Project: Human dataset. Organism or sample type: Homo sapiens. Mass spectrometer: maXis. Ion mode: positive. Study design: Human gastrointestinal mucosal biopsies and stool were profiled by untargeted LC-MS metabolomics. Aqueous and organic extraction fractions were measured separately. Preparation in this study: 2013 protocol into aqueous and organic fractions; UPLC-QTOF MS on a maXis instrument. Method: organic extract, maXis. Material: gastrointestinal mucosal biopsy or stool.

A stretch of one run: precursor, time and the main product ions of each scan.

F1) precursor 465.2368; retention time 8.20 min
1. [150.9295,4]
2. [161.0961,6]
3. [172.9557,5]
4. [194.9363,5]
5. [210.9750,6]
6. [254.1118,5]
7. [269.9308,5]
8. [309.1235,6]
9. [348.9554,4]
10. [362.9146,4]
11. [383.8208,4]
12. [409.1749,15]
13. [417.1857,4]
14. [422.2087,5]
15. [423.2399,4]
16. [463.2061,6]
17. [463.3034,4]
18. [465.2358,100]

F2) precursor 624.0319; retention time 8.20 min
1. [184.0734,1]
2. [289.9435,1]
3. [331.9539,2]
4. [351.9591,1]
5. [393.9704,3]
6. [413.9742,3]
7. [415.9732,2]
8. [455.9865,3]
9. [475.9920,3]
10. [477.9897,6]
11. [478.9860,1]
12. [540.0067,14]
13. [541.0085,2]
14. [558.0173,6]
15. [622.0296,100]
16. [624.0331,2]

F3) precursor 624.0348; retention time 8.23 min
1. [184.0727,1]
2. [331.9539,1]
3. [351.9597,1]
4. [393.9698,3]
5. [413.9767,2]
6. [415.9739,2]
7. [455.9889,3]
8. [475.9934,3]
9. [477.9902,5]
10. [540.0073,12]
11. [541.0096,2]
12. [558.0179,5]
13. [622.0306,100]
14. [624.0348,2]

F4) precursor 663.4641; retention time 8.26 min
1. [184.0771,11]
2. [203.9925,5]
3. [264.2882,5]
4. [275.9152,5]
5. [301.0447,5]
6. [331.8141,5]
7. [366.9912,5]
8. [375.3805,4]
9. [459.2015,5]
10. [460.2214,5]
11. [524.5294,5]
12. [593.3081,5]
13. [602.0219,5]
14. [610.6666,5]
15. [622.0226,6]
16. [641.0049,5]
17. [641.0854,7]
18. [663.4664,100]

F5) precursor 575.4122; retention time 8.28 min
1. [123.1191,9]
2. [135.1128,8]
3. [192.8967,9]
4. [247.0897,9]
5. [291.2392,9]
6. [314.8489,8]
7. [332.1580,12]
8. [336.8973,9]
9. [352.8701,10]
10. [369.0026,8]
11. [369.3314,9]
12. [429.1153,9]
13. [433.0987,9]
14. [434.5205,11]
15. [454.3604,10]
16. [476.5307,12]
17. [483.1443,10]
18. [575.4116,100]

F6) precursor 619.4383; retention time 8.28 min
1. [184.0729,9]
2. [204.9726,6]
3. [289.9408,9]
4. [291.9379,7]
5. [331.9531,12]
6. [333.9478,7]
7. [351.9595,9]
8. [393.9698,23]
9. [413.9778,14]
10. [415.9721,12]
11. [455.9867,21]
12. [457.9836,7]
13. [475.9939,25]
14. [477.9892,37]
15. [540.0059,100]
16. [541.0093,8]
17. [558.0168,39]
18. [619.4415,11]

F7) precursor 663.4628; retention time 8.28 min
1. [155.0032,9]
2. [173.0841,10]
3. [175.0534,7]
4. [184.0742,12]
5. [185.0128,8]
6. [204.0774,7]
7. [301.0684,7]
8. [314.3264,7]
9. [329.3855,9]
10. [332.2161,7]
11. [347.1882,7]
12. [394.1928,10]
13. [477.9788,11]
14. [478.3298,7]
15. [622.0209,9]
16. [632.2214,7]
17. [657.9844,12]
18. [663.4624,100]

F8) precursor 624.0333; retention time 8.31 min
1. [184.0733,3]
2. [289.9427,1]
3. [331.9540,2]
4. [351.9601,2]
5. [393.9707,3]
6. [413.9763,2]
7. [415.9721,2]
8. [455.9858,3]
9. [475.9931,4]
10. [477.9890,6]
11. [540.0068,12]
12. [541.0059,2]
13. [558.0157,5]
14. [622.0294,100]
15. [624.0336,3]

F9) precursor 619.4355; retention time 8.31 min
1. [184.0738,15]
2. [269.9368,7]
3. [289.9436,9]
4. [290.9259,7]
5. [331.9543,12]
6. [351.9596,8]
7. [373.9656,7]
8. [393.9700,28]
9. [413.9746,18]
10. [415.9733,15]
11. [455.9871,24]
12. [457.9826,7]
13. [475.9925,25]
14. [477.9885,37]
15. [540.0054,100]
16. [541.0089,8]
17. [558.0156,34]
18. [619.4365,22]

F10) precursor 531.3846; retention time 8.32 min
1. [136.0628,11]
2. [147.8524,10]
3. [239.8849,10]
4. [290.8349,8]
5. [312.9832,8]
6. [332.2266,13]
7. [368.9258,10]
8. [371.9211,9]
9. [372.0208,9]
10. [385.0538,8]
11. [403.1396,9]
12. [479.1669,11]
13. [481.0901,12]
14. [482.0072,8]
15. [486.8254,9]
16. [500.3327,9]
17. [506.4858,11]
18. [531.3865,100]

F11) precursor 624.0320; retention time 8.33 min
1. [184.0733,2]
2. [289.9426,2]
3. [331.9516,1]
4. [351.9601,2]
5. [393.9702,4]
6. [395.9643,1]
7. [413.9765,3]
8. [415.9725,2]
9. [455.9850,3]
10. [457.9808,1]
11. [475.9940,4]
12. [477.9877,6]
13. [540.0053,14]
14. [541.0076,2]
15. [558.0146,6]
16. [559.0174,1]
17. [622.0291,100]
18. [624.0344,3]

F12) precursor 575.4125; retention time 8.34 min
1. [113.0921,5]
2. [135.1196,7]
3. [175.0690,5]
4. [252.9931,5]
5. [257.1505,5]
6. [265.2493,5]
7. [272.0438,5]
8. [295.1955,6]
9. [355.0190,6]
10. [355.3678,5]
11. [357.2235,5]
12. [365.1967,5]
13. [368.9449,8]
14. [433.0114,5]
15. [451.1698,6]
16. [486.0529,5]
17. [573.2192,6]
18. [575.4123,100]

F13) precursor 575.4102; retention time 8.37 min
1. [104.1052,6]
2. [167.0163,7]
3. [192.9599,7]
4. [201.9277,6]
5. [276.0663,8]
6. [286.8166,6]
7. [291.2251,6]
8. [324.9536,7]
9. [362.2738,6]
10. [366.3954,7]
11. [395.4007,6]
12. [397.1835,12]
13. [423.2148,6]
14. [429.0114,7]
15. [441.4294,6]
16. [455.2635,7]
17. [494.7744,6]
18. [575.4104,100]

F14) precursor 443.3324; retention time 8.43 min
1. [95.0845,8]
2. [137.0955,9]
3. [153.0319,10]
4. [174.1434,8]
5. [182.0523,8]
6. [204.9652,10]
7. [216.9953,9]
8. [252.0538,9]
9. [254.0071,8]
10. [256.0348,10]
11. [313.2295,9]
12. [315.1418,12]
13. [321.2086,8]
14. [323.0088,8]
15. [354.2245,8]
16. [365.0941,11]
17. [388.8355,8]
18. [443.3336,100]

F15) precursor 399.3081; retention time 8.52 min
1. [100.9596,14]
2. [115.9637,36]
3. [117.9590,27]
4. [118.9625,19]
5. [119.9531,18]
6. [149.1329,13]
7. [163.0147,20]
8. [206.9674,15]
9. [270.9191,14]
10. [274.9283,12]
11. [309.9507,13]
12. [311.3010,16]
13. [316.9792,12]
14. [332.2339,17]
15. [339.2163,32]
16. [357.9988,16]
17. [393.9737,21]
18. [399.3072,100]

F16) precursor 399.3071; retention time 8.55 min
1. [115.9628,23]
2. [117.9588,52]
3. [131.9751,17]
4. [159.1233,14]
5. [159.9710,31]
6. [161.0016,19]
7. [184.0708,16]
8. [229.9227,25]
9. [237.9468,14]
10. [245.9315,18]
11. [247.9275,19]
12. [321.2070,14]
13. [331.9497,14]
14. [339.2226,26]
15. [340.2199,16]
16. [357.2275,22]
17. [393.9701,15]
18. [399.3064,100]

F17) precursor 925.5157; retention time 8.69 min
1. [121.1024,15]
2. [207.1765,19]
3. [245.0229,14]
4. [337.2737,100]
5. [338.2754,21]
6. [341.8760,17]
7. [343.1943,16]
8. [483.3847,15]
9. [507.3464,15]
10. [613.0380,16]
11. [630.4558,16]
12. [706.9837,14]
13. [735.4805,15]
14. [764.6339,15]
15. [778.9036,14]
16. [835.7305,14]
17. [922.0024,27]
18. [923.0080,16]

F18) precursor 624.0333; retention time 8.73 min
1. [125.9894,1]
2. [289.9435,1]
3. [331.9536,1]
4. [351.9602,2]
5. [393.9698,5]
6. [413.9760,3]
7. [415.9737,3]
8. [455.9865,4]
9. [457.9844,2]
10. [475.9919,4]
11. [477.9893,6]
12. [540.0061,15]
13. [541.0089,2]
14. [558.0162,6]
15. [559.0214,1]
16. [622.0300,100]
17. [624.0331,3]

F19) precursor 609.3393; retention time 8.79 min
1. [165.0222,8]
2. [166.0952,9]
3. [223.1311,7]
4. [231.0666,8]
5. [231.9750,7]
6. [271.1562,10]
7. [335.2677,7]
8. [394.1889,8]
9. [411.2617,8]
10. [421.3248,8]
11. [448.3117,9]
12. [462.6634,8]
13. [478.2722,7]
14. [480.6995,7]
15. [541.1603,7]
16. [550.0018,11]
17. [606.7888,11]
18. [609.3408,100]

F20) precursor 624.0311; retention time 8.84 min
1. [289.9418,1]
2. [331.9526,2]
3. [351.9589,1]
4. [393.9684,4]
5. [413.9769,2]
6. [415.9709,3]
7. [455.9847,3]
8. [457.9824,1]
9. [475.9930,3]
10. [477.9884,7]
11. [540.0049,16]
12. [541.0081,2]
13. [558.0162,6]
14. [622.0288,100]
15. [624.0319,3]

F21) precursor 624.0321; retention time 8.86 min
1. [269.9369,1]
2. [309.9530,1]
3. [331.9526,2]
4. [351.9585,2]
5. [393.9709,4]
6. [413.9774,2]
7. [415.9720,2]
8. [455.9863,3]
9. [457.9831,1]
10. [475.9939,3]
11. [477.9886,6]
12. [540.0060,14]
13. [541.0089,2]
14. [558.0162,5]
15. [622.0286,100]
16. [624.0325,3]

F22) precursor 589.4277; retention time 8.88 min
1. [97.0978,10]
2. [120.0776,8]
3. [125.0343,10]
4. [147.0741,8]
5. [169.0157,9]
6. [177.1237,10]
7. [207.1048,8]
8. [293.7781,11]
9. [322.2329,12]
10. [325.1762,8]
11. [333.0360,9]
12. [362.8352,9]
13. [387.4082,12]
14. [388.8511,10]
15. [389.0827,9]
16. [483.0038,8]
17. [529.0272,8]
18. [589.4230,100]

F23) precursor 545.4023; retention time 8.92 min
1. [119.0873,10]
2. [134.0969,12]
3. [136.0607,12]
4. [202.0099,14]
5. [208.0054,9]
6. [212.9107,10]
7. [282.2450,9]
8. [303.1752,9]
9. [332.1219,12]
10. [344.3943,11]
11. [365.0185,12]
12. [371.3077,12]
13. [391.0132,12]
14. [413.9892,10]
15. [433.9028,14]
16. [438.7959,11]
17. [506.3696,19]
18. [545.4003,100]

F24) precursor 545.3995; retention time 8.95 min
1. [104.1056,12]
2. [111.1137,9]
3. [119.0881,12]
4. [163.0642,10]
5. [250.0268,9]
6. [253.1298,10]
7. [260.1405,11]
8. [323.0381,12]
9. [332.2637,11]
10. [334.9026,8]
11. [338.2214,10]
12. [350.1282,8]
13. [407.3472,12]
14. [449.5167,11]
15. [471.2635,9]
16. [504.3549,13]
17. [540.0346,11]
18. [545.3999,100]

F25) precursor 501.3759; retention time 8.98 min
1. [123.1149,7]
2. [141.9785,6]
3. [163.0108,7]
4. [182.9614,6]
5. [195.9661,8]
6. [228.1528,7]
7. [234.8935,8]
8. [239.1062,7]
9. [295.1892,7]
10. [308.2557,6]
11. [314.7892,6]
12. [327.9571,8]
13. [333.0694,8]
14. [339.2213,6]
15. [440.7577,6]
16. [462.5424,8]
17. [463.2525,15]
18. [501.3774,100]

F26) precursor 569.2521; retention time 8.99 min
1. [119.0852,11]
2. [159.0057,12]
3. [173.0241,12]
4. [210.9956,10]
5. [246.9805,10]
6. [281.9477,10]
7. [282.1449,10]
8. [297.2410,11]
9. [305.1121,11]
10. [376.7465,10]
11. [384.0984,10]
12. [393.3427,11]
13. [405.2290,10]
14. [419.1855,10]
15. [435.1975,10]
16. [478.4059,10]
17. [546.0960,10]
18. [569.2471,100]

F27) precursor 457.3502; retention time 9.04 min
1. [124.1639,11]
2. [124.8924,7]
3. [143.9991,9]
4. [147.1181,8]
5. [162.9424,9]
6. [212.8385,9]
7. [226.0028,7]
8. [247.1184,8]
9. [252.8230,10]
10. [280.1330,8]
11. [288.9248,8]
12. [309.1198,9]
13. [325.9027,8]
14. [350.9040,7]
15. [359.7946,12]
16. [405.2375,9]
17. [426.3177,13]
18. [457.3508,100]

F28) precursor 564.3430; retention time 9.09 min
1. [93.0697,4]
2. [203.1443,10]
3. [204.1124,4]
4. [217.1596,13]
5. [219.1755,100]
6. [220.1799,18]
7. [223.0480,4]
8. [260.0032,6]
9. [260.0867,4]
10. [260.1641,21]
11. [261.1671,4]
12. [346.1769,21]
13. [347.1744,8]
14. [407.2318,5]
15. [429.1336,5]
16. [481.7999,4]
17. [481.8524,4]
18. [505.7049,4]

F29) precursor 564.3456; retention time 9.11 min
1. [119.0912,6]
2. [134.0676,5]
3. [140.0859,7]
4. [161.0962,10]
5. [203.1413,12]
6. [217.1571,13]
7. [219.1757,100]
8. [220.1775,22]
9. [260.1634,27]
10. [261.1677,7]
11. [293.0708,6]
12. [319.2374,7]
13. [346.1789,12]
14. [351.1916,5]
15. [413.2099,5]
16. [439.4944,5]
17. [494.0697,6]
18. [497.8548,5]

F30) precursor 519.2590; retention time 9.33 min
1. [105.0681,7]
2. [115.9589,8]
3. [184.0746,12]
4. [215.8887,8]
5. [241.0486,7]
6. [251.0442,7]
7. [307.1076,18]
8. [322.2167,7]
9. [337.2025,10]
10. [339.2228,9]
11. [363.1698,22]
12. [364.1771,16]
13. [367.8450,8]
14. [409.2848,7]
15. [419.2331,8]
16. [431.9852,9]
17. [499.0074,7]
18. [519.2606,100]
